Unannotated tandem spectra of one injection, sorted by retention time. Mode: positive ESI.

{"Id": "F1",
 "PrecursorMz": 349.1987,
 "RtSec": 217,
 "peakList": [[349.2011, 1000], [347.0954, 180], [331.2017, 197], [313.1596, 421], [295.1577, 197], [293.1345, 191], [272.1723, 208], [251.1349, 185], [239.1470, 191], [233.1003, 180], [195.0994, 174], [195.0354, 247], [188.0133, 169], [155.1019, 191], [133.0983, 191], [125.0604, 174], [113.0607, 174], [101.0586, 163]]}

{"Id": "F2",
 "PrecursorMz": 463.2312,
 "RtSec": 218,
 "peakList": [[463.2257, 621], [461.2367, 606], [409.2050, 939], [391.2239, 576], [374.1826, 758], [350.1779, 727], [349.1830, 924], [309.1329, 606], [308.1704, 636], [307.1691, 1000], [283.1685, 1000], [245.1395, 712], [211.1121, 561], [175.1278, 606], [147.1028, 636], [131.0523, 545], [121.0621, 545], [107.0486, 606]]}

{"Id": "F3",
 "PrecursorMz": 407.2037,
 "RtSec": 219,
 "peakList": [[407.2046, 1000], [395.1087, 117], [384.2276, 130], [369.2615, 111], [349.1983, 107], [347.2102, 127], [345.1487, 107], [333.0597, 101], [331.1833, 104], [317.1432, 104], [315.1851, 101], [301.1601, 114], [249.1473, 98], [217.1379, 98], [187.1132, 121], [167.1140, 107], [111.1146, 130], [109.0627, 114]]}

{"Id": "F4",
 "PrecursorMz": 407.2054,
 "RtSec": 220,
 "peakList": [[407.2047, 1000], [405.1852, 207], [405.1190, 141], [371.2234, 141], [307.1396, 129], [304.2542, 164], [293.1285, 191], [252.1310, 137], [251.1294, 547], [233.1183, 148], [231.1280, 125], [217.1378, 148], [203.1499, 137], [164.1180, 121], [135.0814, 203], [123.0331, 125], [110.0717, 121], [93.0709, 125]]}

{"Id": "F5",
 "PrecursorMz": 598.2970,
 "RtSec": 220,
 "peakList": [[598.3016, 645], [574.2260, 97], [564.2814, 107], [550.8188, 101], [449.1952, 101], [422.2311, 138], [407.1899, 107], [353.1915, 110], [351.1286, 97], [335.2256, 94], [316.1227, 107], [299.0798, 157], [268.2047, 94], [219.0613, 101], [184.0733, 1000], [181.1065, 94], [167.0676, 94], [148.0557, 141]]}

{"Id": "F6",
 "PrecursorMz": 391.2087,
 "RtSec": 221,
 "peakList": [[391.2079, 1000], [389.2510, 365], [389.1948, 217], [381.1343, 187], [375.2194, 172], [352.2004, 167], [347.1693, 187], [310.2021, 177], [288.0421, 167], [275.1314, 153], [258.1324, 172], [255.0664, 167], [245.1375, 222], [235.1356, 153], [203.0944, 212], [169.0866, 177], [138.1352, 241], [119.0739, 158]]}

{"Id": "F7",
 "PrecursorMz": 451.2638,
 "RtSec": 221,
 "peakList": [[451.2650, 1000], [449.2570, 349], [449.2128, 159], [434.2811, 139], [353.2140, 135], [341.1805, 135], [337.1060, 127], [335.1826, 123], [311.1674, 147], [293.2127, 155], [264.1143, 135], [261.1066, 131], [245.1362, 171], [244.0903, 123], [176.1136, 135], [156.0793, 123], [133.0890, 127], [95.0933, 127]]}

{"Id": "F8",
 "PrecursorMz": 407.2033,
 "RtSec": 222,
 "peakList": [[407.2013, 1000], [405.2714, 178], [405.2296, 128], [389.2208, 153], [329.1172, 114], [326.1506, 110], [312.2434, 117], [299.0936, 139], [293.1377, 107], [290.1585, 107], [255.1110, 110], [252.1198, 110], [251.1258, 680], [246.1107, 132], [235.1234, 146], [227.1248, 174], [203.0421, 142], [159.0770, 132]]}

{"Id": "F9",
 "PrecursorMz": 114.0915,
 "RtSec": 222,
 "peakList": [[114.0912, 1000], [113.0585, 167]]}

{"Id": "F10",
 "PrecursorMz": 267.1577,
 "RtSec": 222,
 "peakList": [[267.1550, 1000], [265.1586, 255], [251.0874, 191], [249.1479, 299], [235.1264, 198], [231.1324, 191], [220.1022, 503], [205.1590, 153], [204.1589, 166], [193.0878, 217], [175.0924, 159], [162.0302, 236], [151.1222, 178], [143.0727, 166], [137.0793, 172], [127.1109, 153], [97.0256, 236], [91.0569, 306]]}

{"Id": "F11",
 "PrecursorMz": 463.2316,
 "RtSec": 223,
 "peakList": [[447.3101, 516], [445.2374, 547], [410.2022, 516], [403.1741, 531], [349.1783, 891], [307.1655, 703], [305.1622, 594], [296.1259, 703], [283.1685, 547], [262.0928, 531], [251.1236, 609], [227.1234, 719], [213.0959, 547], [206.1474, 578], [190.1276, 656], [159.0848, 688], [131.0456, 625], [107.0494, 1000]]}

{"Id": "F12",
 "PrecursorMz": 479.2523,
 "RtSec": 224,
 "peakList": [[461.2404, 952], [441.1547, 810], [422.2607, 785], [415.2635, 833], [351.2115, 785], [290.2134, 762], [271.1125, 785], [212.1261, 762], [191.1437, 833], [187.1020, 810], [163.1173, 976], [162.0584, 857], [159.0706, 762], [146.0973, 1000], [137.0586, 905], [110.0761, 810], [107.0793, 880], [97.0964, 762]]}

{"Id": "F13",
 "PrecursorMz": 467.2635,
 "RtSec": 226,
 "peakList": [[467.2696, 1000], [465.2966, 281], [465.2417, 625], [465.2026, 231], [441.9463, 269], [407.2619, 219], [389.2008, 213], [361.1740, 269], [281.0948, 213], [267.1619, 344], [251.1238, 231], [245.1429, 231], [241.1804, 200], [207.1391, 244], [165.1135, 213], [145.1014, 206], [129.0513, 200], [121.0661, 200]]}

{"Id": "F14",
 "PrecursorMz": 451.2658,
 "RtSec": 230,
 "peakList": [[451.2669, 1000], [449.2586, 742], [449.2251, 226], [434.2632, 199], [433.2488, 215], [408.0796, 172], [375.1793, 167], [352.1827, 167], [257.1067, 199], [249.1432, 172], [191.1092, 280], [161.0535, 172], [156.0809, 167], [127.0798, 204], [123.1129, 167], [110.0699, 204], [107.0880, 199], [104.1044, 172]]}

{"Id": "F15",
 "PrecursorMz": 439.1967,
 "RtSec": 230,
 "peakList": [[439.1962, 541], [437.2855, 723], [437.2505, 1000], [419.2054, 263], [378.1863, 203], [341.2403, 209], [338.1681, 270], [307.1310, 203], [301.1125, 203], [289.1458, 196], [285.1469, 189], [280.1617, 223], [225.1071, 209], [225.0503, 216], [206.1103, 189], [194.1246, 209], [183.1037, 243], [155.1419, 196]]}

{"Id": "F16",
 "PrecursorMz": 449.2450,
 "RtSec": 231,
 "peakList": [[449.2483, 1000], [447.2807, 539], [447.2370, 461], [415.1433, 333], [413.2410, 451], [407.7255, 294], [406.2912, 363], [375.2216, 314], [357.2083, 314], [335.1900, 323], [315.1823, 323], [294.2100, 343], [231.1192, 343], [220.1301, 353], [213.0935, 294], [203.1391, 314], [198.1266, 314], [125.1030, 676]]}

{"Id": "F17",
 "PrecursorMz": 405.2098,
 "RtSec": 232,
 "peakList": [[389.2034, 231], [387.2053, 1000], [385.2252, 359], [245.1374, 374], [243.1227, 395], [243.0619, 190], [231.1250, 231], [227.1269, 359], [214.1152, 200], [213.1127, 302], [209.1461, 174], [181.1184, 195], [175.0968, 313], [169.1153, 190], [165.0943, 185], [157.0891, 313], [149.0584, 205], [118.0723, 174]]}

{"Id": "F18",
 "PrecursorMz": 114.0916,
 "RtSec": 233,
 "peakList": [[114.0910, 1000], [96.1723, 59]]}

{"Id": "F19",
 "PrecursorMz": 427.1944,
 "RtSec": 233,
 "peakList": [[427.1923, 1000], [425.3064, 257], [425.2104, 821], [408.2079, 173], [377.2106, 173], [295.1430, 168], [281.1155, 179], [245.0842, 179], [243.1333, 168], [239.1379, 201], [235.1145, 196], [209.0817, 285], [209.0511, 173], [183.0631, 179], [172.0753, 218], [165.0533, 196], [159.0605, 179], [123.0841, 184]]}

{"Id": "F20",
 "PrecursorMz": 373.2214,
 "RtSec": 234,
 "peakList": [[373.2237, 1000], [371.1430, 246], [339.2024, 209], [312.2294, 209], [260.1294, 291], [233.1763, 209], [221.0229, 216], [215.0712, 246], [191.0455, 246], [188.0734, 202], [180.1110, 202], [169.0945, 209], [169.0427, 231], [157.1248, 231], [137.0511, 224], [129.0945, 216], [123.1237, 202], [114.0900, 224]]}

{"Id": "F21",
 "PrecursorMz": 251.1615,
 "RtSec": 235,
 "peakList": [[251.1609, 1000], [241.1070, 312], [239.1505, 159], [235.1576, 102], [234.1509, 153], [223.0680, 115], [207.1036, 96], [203.1363, 185], [191.0294, 115], [190.0782, 159], [178.1284, 146], [176.1141, 153], [175.1113, 172], [162.0686, 172], [141.0886, 140], [135.1211, 172], [126.1006, 178], [107.0756, 140]]}

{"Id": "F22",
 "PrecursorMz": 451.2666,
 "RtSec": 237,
 "peakList": [[451.2671, 1000], [449.2509, 459], [449.2397, 316], [433.2242, 248], [431.2390, 384], [355.2047, 263], [341.1811, 286], [334.1673, 241], [299.1491, 278], [289.2132, 263], [228.0956, 256], [221.1771, 241], [191.1035, 241], [170.1190, 323], [165.0983, 248], [156.0782, 391], [139.0544, 271], [138.9652, 241]]}

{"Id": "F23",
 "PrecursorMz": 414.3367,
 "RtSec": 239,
 "peakList": [[414.3351, 1000], [397.1877, 278], [387.0710, 306], [365.1251, 315], [362.2085, 278], [341.2029, 333], [317.0726, 315], [295.2010, 287], [287.0766, 333], [265.0183, 287], [236.1109, 269], [235.1480, 306], [219.0261, 352], [207.1319, 417], [173.0641, 324], [143.1085, 343], [137.0934, 269], [123.0354, 315]]}

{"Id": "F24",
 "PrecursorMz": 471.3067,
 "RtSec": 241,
 "peakList": [[471.3073, 1000], [469.2805, 406], [428.1625, 224], [386.9743, 231], [371.2194, 441], [326.1519, 217], [324.2162, 315], [300.1496, 350], [299.1292, 287], [284.1931, 217], [275.1613, 217], [261.1106, 266], [255.1184, 203], [254.1269, 210], [217.1387, 203], [202.0977, 238], [169.1209, 252], [151.1154, 203]]}

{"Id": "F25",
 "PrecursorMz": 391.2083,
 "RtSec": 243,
 "peakList": [[391.2097, 1000], [389.1960, 250], [381.2285, 190], [356.2679, 185], [307.1658, 185], [297.1069, 202], [282.1551, 220], [266.0993, 190], [250.0949, 173], [249.1730, 202], [203.1760, 185], [190.0782, 292], [181.1256, 220], [181.0683, 256], [151.0466, 185], [133.0985, 179], [123.0356, 173], [97.0964, 179]]}

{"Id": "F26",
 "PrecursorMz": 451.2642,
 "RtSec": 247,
 "peakList": [[451.2705, 1000], [449.2478, 764], [449.2072, 169], [433.2224, 256], [391.2123, 164], [389.6973, 169], [362.1713, 169], [310.1679, 190], [271.0897, 215], [267.1422, 179], [261.1280, 195], [228.1300, 174], [228.1109, 185], [219.0648, 185], [209.0796, 231], [179.0732, 195], [165.0868, 169], [121.0484, 195]]}

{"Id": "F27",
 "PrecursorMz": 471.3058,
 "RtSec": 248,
 "peakList": [[471.3060, 1000], [469.2020, 142], [460.7192, 99], [453.2395, 96], [373.1726, 111], [308.1618, 96], [307.6725, 121], [306.2560, 108], [294.2548, 111], [271.2211, 115], [240.1342, 121], [209.0141, 102], [201.0867, 121], [198.1241, 96], [184.1738, 161], [123.0490, 96], [102.1066, 118], [102.0904, 201]]}

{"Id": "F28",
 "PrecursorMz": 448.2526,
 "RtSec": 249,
 "peakList": [[448.2584, 685], [446.2499, 1000], [429.1766, 611], [423.7603, 648], [413.2225, 611], [348.2326, 667], [333.1699, 593], [310.1542, 611], [307.1593, 574], [239.1661, 611], [233.1101, 593], [233.0766, 685], [221.1598, 629], [217.1527, 611], [141.0911, 704], [139.0500, 593], [125.0942, 574], [109.0985, 648]]}

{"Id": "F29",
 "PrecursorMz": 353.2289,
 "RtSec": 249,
 "peakList": [[353.2310, 1000], [351.2227, 131], [351.1669, 81], [337.2167, 100], [323.2556, 100], [318.2125, 84], [309.1762, 92], [299.2115, 92], [257.1483, 106], [226.1182, 84], [191.0212, 75], [185.0545, 86], [179.1052, 72], [165.1311, 106], [161.0940, 72], [121.1016, 75], [114.0903, 72], [99.0429, 89]]}

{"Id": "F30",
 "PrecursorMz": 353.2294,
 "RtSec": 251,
 "peakList": [[353.2310, 1000], [351.2195, 281], [351.1792, 126], [351.1437, 133], [267.1630, 115], [266.1354, 100], [259.2284, 104], [252.0737, 119], [245.1938, 130], [199.0951, 111], [193.0856, 107], [169.0923, 115], [160.0620, 96], [144.0993, 115], [137.0937, 111], [124.1227, 104], [116.1115, 122], [103.0566, 104]]}

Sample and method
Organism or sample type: Homo sapiens
MS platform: maXis
Sample: material: skin swab, chest; time: Week 9; method: reverse phase C18, positive ESI, Maxis Impact II; clinical group: healthy
Dataset: Lululemon clothes study
Tags: clothes, beauty
Accession: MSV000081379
